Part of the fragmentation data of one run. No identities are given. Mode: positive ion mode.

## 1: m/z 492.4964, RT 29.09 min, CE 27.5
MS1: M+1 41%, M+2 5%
**abundant, 33-100%** 492.496
**less abundant, 8-33%** 91.949; 91.954; 410.304; 454.482

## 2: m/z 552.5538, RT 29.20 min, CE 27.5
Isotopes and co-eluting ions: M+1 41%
**abundant, 33-100%** 492.497
**low abundance, 0-8%** 62.947; 91.950; 537.396

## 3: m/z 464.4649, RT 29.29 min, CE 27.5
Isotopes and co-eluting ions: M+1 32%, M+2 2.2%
**abundant, 33-100%** 464.467
**low abundance, 0-8%** 73.961; 98.859; 131.011; 138.889

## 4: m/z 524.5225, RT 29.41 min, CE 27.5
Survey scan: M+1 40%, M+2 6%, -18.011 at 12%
**abundant, 33-100%** 464.466
**low abundance, 0-8%** 51.605; 51.607; 91.951; 94.277; 98.529; 118.706; 191.330

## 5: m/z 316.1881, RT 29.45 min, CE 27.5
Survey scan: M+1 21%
**abundant, 33-100%** 316.189
**low abundance, 0-8%** 91.951; 256.264; 260.127

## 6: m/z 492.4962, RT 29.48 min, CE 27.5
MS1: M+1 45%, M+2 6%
**abundant, 33-100%** 492.498
**less abundant, 8-33%** 66.691; 91.950; 153.473
**low abundance, 0-8%** 50.364; 52.630; 72.746; 117.589; 180.770

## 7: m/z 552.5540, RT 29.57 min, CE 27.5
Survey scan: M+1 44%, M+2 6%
**abundant, 33-100%** 492.497
**low abundance, 0-8%** 91.950; 123.102; 234.883; 316.395; 416.678; 419.809

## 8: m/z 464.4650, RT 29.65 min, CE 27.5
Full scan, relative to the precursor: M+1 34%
**abundant, 33-100%** 464.467
**less abundant, 8-33%** 91.950
**low abundance, 0-8%** 74.104; 83.917; 309.929; 400.345

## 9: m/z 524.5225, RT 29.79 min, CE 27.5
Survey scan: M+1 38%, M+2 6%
**abundant, 33-100%** 464.466
**low abundance, 0-8%** 71.018; 91.952; 194.208; 248.812; 287.812

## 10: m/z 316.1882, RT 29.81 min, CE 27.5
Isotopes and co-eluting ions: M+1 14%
**abundant, 33-100%** 316.189
**low abundance, 0-8%** 91.951; 168.020; 204.060; 256.265; 256.931; 260.127

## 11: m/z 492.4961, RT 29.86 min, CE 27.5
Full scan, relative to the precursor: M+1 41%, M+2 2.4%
**abundant, 33-100%** 492.499
**less abundant, 8-33%** 91.948; 91.953; 93.863; 160.987
**low abundance, 0-8%** 155.916; 168.210

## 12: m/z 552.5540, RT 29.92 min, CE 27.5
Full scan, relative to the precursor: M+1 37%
**abundant, 33-100%** 492.497
**low abundance, 0-8%** 91.951; 172.834; 191.995; 242.017; 247.724; 500.399; 525.450

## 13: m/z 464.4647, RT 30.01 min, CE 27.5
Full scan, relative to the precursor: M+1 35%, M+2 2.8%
**abundant, 33-100%** 464.466
**less abundant, 8-33%** 91.952
**low abundance, 0-8%** 289.244; 360.201

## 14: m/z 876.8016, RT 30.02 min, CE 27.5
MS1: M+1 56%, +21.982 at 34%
**abundant, 33-100%** 91.951
**less abundant, 8-33%** 75.048; 132.112; 148.849; 766.295

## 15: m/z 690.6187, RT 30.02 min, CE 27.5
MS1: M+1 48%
**abundant, 33-100%** 91.952
**less abundant, 8-33%** 50.483; 54.087; 69.760; 80.810; 108.932; 199.326; 630.771

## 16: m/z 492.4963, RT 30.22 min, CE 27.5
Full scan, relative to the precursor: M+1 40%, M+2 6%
**abundant, 33-100%** 492.497
**less abundant, 8-33%** 91.950; 91.955
**low abundance, 0-8%** 63.905; 72.889; 123.954; 149.140; 194.092

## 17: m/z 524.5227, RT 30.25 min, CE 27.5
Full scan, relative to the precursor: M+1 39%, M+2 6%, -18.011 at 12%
**abundant, 33-100%** 464.466
**low abundance, 0-8%** 91.951; 197.888; 316.744; 360.837; 403.365; 423.846; 464.532; 506.502

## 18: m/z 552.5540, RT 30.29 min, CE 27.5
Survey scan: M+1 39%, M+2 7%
**abundant, 33-100%** 492.498
**low abundance, 0-8%** 91.952; 131.084; 164.005; 285.225; 552.550

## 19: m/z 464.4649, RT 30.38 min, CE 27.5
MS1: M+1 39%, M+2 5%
**abundant, 33-100%** 464.466
**less abundant, 8-33%** 91.951
**low abundance, 0-8%** 59.893; 192.237; 193.827; 197.130; 262.275; 272.240; 419.069

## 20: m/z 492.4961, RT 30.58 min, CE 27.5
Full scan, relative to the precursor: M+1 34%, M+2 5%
**abundant, 33-100%** 492.497
**less abundant, 8-33%** 91.952
**low abundance, 0-8%** 56.920; 104.867; 378.990

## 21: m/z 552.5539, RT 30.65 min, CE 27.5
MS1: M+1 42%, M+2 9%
**abundant, 33-100%** 492.498
**low abundance, 0-8%** 79.900; 91.950; 99.062; 492.570

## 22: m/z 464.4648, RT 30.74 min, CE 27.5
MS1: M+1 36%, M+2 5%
**abundant, 33-100%** 464.466
**less abundant, 8-33%** 91.951
**low abundance, 0-8%** 271.228; 279.747; 411.434; 427.690

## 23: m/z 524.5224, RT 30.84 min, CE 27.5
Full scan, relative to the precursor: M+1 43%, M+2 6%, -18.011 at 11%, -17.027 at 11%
**abundant, 33-100%** 464.466
**low abundance, 0-8%** 90.867; 91.949; 91.955; 394.368; 424.848

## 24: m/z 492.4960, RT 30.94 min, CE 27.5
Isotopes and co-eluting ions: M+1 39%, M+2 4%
**abundant, 33-100%** 492.497
**less abundant, 8-33%** 91.953
**low abundance, 0-8%** 129.046; 186.122; 346.826

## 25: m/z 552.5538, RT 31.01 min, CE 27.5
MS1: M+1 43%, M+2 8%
**abundant, 33-100%** 492.497
**low abundance, 0-8%** 354.327; 412.158; 552.551

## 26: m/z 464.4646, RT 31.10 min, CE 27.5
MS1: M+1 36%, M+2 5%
**abundant, 33-100%** 464.466
**less abundant, 8-33%** 91.950
**low abundance, 0-8%** 91.955; 101.945; 344.255; 350.660

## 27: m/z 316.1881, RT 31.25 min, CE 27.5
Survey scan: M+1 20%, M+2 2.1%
**abundant, 33-100%** 316.189
**low abundance, 0-8%** 75.073; 91.953; 103.901; 122.983; 260.125

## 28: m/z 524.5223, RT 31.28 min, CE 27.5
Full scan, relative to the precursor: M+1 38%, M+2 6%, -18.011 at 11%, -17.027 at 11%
**abundant, 33-100%** 464.466
**low abundance, 0-8%** 91.949; 91.954; 227.005; 299.116; 472.361; 524.516

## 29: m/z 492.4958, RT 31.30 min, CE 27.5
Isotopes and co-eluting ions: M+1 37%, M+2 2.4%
**abundant, 33-100%** 492.498
**less abundant, 8-33%** 91.950
**low abundance, 0-8%** 52.961; 62.058; 250.202; 407.178

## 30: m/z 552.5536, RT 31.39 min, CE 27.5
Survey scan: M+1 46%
**abundant, 33-100%** 492.497
**low abundance, 0-8%** 91.952; 458.720; 492.570

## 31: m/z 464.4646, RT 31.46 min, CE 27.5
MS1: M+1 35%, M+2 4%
**abundant, 33-100%** 464.466
**less abundant, 8-33%** 91.953
**low abundance, 0-8%** 79.085; 91.948; 96.039; 106.146

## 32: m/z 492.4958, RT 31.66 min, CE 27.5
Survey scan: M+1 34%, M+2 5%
**abundant, 33-100%** 492.496
**less abundant, 8-33%** 91.951
**low abundance, 0-8%** 98.070; 190.207; 389.717; 414.173

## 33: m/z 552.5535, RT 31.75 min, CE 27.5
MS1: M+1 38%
**abundant, 33-100%** 492.497
**low abundance, 0-8%** 91.952; 157.176; 203.066

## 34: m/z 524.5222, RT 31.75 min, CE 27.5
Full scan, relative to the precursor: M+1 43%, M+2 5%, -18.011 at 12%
**abundant, 33-100%** 464.466
**low abundance, 0-8%** 91.949; 91.954; 421.494; 464.532

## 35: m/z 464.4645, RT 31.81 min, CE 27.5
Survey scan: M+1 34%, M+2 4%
**abundant, 33-100%** 464.465
**low abundance, 0-8%** 54.931; 91.948; 91.953; 212.844

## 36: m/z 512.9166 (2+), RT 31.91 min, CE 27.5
**abundant, 33-100%** 91.953; 99.770; 160.751; 198.601; 240.970; 250.376; 287.331; 313.559; 338.551; 462.546; 544.496; 879.110

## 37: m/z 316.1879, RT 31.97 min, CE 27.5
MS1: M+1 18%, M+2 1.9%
**abundant, 33-100%** 316.189
**low abundance, 0-8%** 67.911; 91.952; 144.036; 208.208; 260.126; 284.022

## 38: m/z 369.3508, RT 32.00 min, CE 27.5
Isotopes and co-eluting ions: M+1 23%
**abundant, 33-100%** 91.947; 91.953; 369.351
**less abundant, 8-33%** 95.086; 150.067

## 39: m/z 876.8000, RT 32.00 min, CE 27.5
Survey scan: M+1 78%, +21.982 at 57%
**abundant, 33-100%** 66.054; 91.948; 91.954; 130.169; 587.356

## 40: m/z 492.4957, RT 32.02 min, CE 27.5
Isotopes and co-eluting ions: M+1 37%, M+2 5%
**abundant, 33-100%** 492.497
**less abundant, 8-33%** 91.949; 91.954
**low abundance, 0-8%** 215.854

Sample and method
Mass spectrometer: Thermo Q Exactive Orbitrap
Run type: pooled QC
Sample: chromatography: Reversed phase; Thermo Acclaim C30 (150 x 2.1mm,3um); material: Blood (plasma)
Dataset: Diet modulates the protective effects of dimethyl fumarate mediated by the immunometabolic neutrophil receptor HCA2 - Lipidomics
